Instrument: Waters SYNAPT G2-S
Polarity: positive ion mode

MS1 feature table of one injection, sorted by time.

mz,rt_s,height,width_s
547.1197,984,7.7e2,138
773.1769,984,7.4e2,62
786.3151,989,4.9e3,256
194.0525,989,3.5e3,311
431.0840,989,3.1e3,172
208.0680,989,1.9e3,210
607.2858,989,1.3e3,256
208.0324,989,1.1e3,96
690.2524,989,9.7e2,83
380.2926,989,7.5e2,38
589.1064,989,6.6e2,54
534.1920,993,2.8e3,142
400.9825,993,2.2e3,122
615.2189,993,1.3e3,240
643.2041,993,1.2e3,192
307.2001,993,1.2e3,214
430.2047,993,1.2e3,143
265.0187,993,1.1e3,235
779.1377,993,1.0e3,29
774.1962,993,9.8e2,33
257.1160,993,9.7e2,112
212.1636,993,9.7e2,188
308.0243,993,8.6e2,117
105.0338,993,7.6e2,67
520.1362,998,2.0e3,159
804.2111,998,1.7e3,100
724.2836,998,1.1e3,38
735.1646,998,8.0e2,50
684.0902,998,7.8e2,38
357.0660,1002,5.1e3,209
789.2075,1002,3.6e3,273
726.2276,1002,2.0e3,231
328.2092,1002,1.7e3,197
799.3182,1002,1.2e3,45
722.1512,1002,9.8e2,66
297.0443,1002,9.2e2,176
283.1735,1002,9.1e2,67
280.1887,1002,8.8e2,83
118.0655,1002,7.8e2,21
780.1556,1002,7.3e2,26
569.2348,1002,7.2e2,46
595.2837,1002,6.9e2,22
282.1049,1002,6.7e2,34
639.1855,1006,3.7e3,201
417.0328,1006,2.0e3,152
849.2382,1006,1.6e3,93
710.2055,1006,1.6e3,125
690.1968,1006,1.3e3,135
786.6048,1006,1.3e3,45
825.2705,1006,1.1e3,55
324.9852,1006,1.1e3,190
675.2296,1006,1.1e3,95
292.1889,1006,1.1e3,83
775.2077,1006,1.1e3,75
709.2625,1006,1.0e3,126
819.2376,1006,1.0e3,24
237.1591,1006,9.3e2,164
820.3486,1006,8.6e2,131
310.1998,1010,4.1e3,206
815.2030,1010,3.0e3,256
509.1778,1010,2.1e3,223
633.0994,1010,2.0e3,71
121.0285,1010,2.0e3,171
770.2682,1010,1.1e3,33
162.0548,1010,9.9e2,302
224.1282,1010,8.6e2,114
509.4531,1010,7.2e2,45
522.1359,1010,6.6e2,24
665.1823,1014,6.1e3,221
614.1775,1014,5.9e3,206
767.2998,1014,5.2e3,180
642.2010,1014,3.8e3,417
504.1053,1014,3.2e3,214
747.2587,1014,3.1e3,155
505.1031,1014,2.6e3,239
551.6288,1014,2.5e3,93
624.1665,1014,1.4e3,197
150.1125,1014,1.1e3,197
181.1585,1014,9.9e2,62
783.2955,1014,9.7e2,189
303.1207,1014,9.0e2,54
350.3033,1014,8.0e2,88
782.2557,1014,7.6e2,38
333.2767,1014,6.7e2,50
723.2741,1019,3.5e3,324
818.2219,1019,3.2e3,188
841.3917,1019,1.4e3,294
622.2460,1019,1.1e3,67
335.2928,1019,9.4e2,202
805.2145,1019,8.0e2,29
354.3340,1019,7.8e2,50
325.2103,1019,7.8e2,100
427.1001,1019,7.6e2,33
221.0832,1022,5.0e3,239
705.2403,1022,4.3e3,218
674.2266,1022,3.7e3,369
633.1077,1022,2.2e3,29
840.1451,1022,1.7e3,46
708.2598,1022,1.5e3,227
490.1680,1022,1.3e3,176
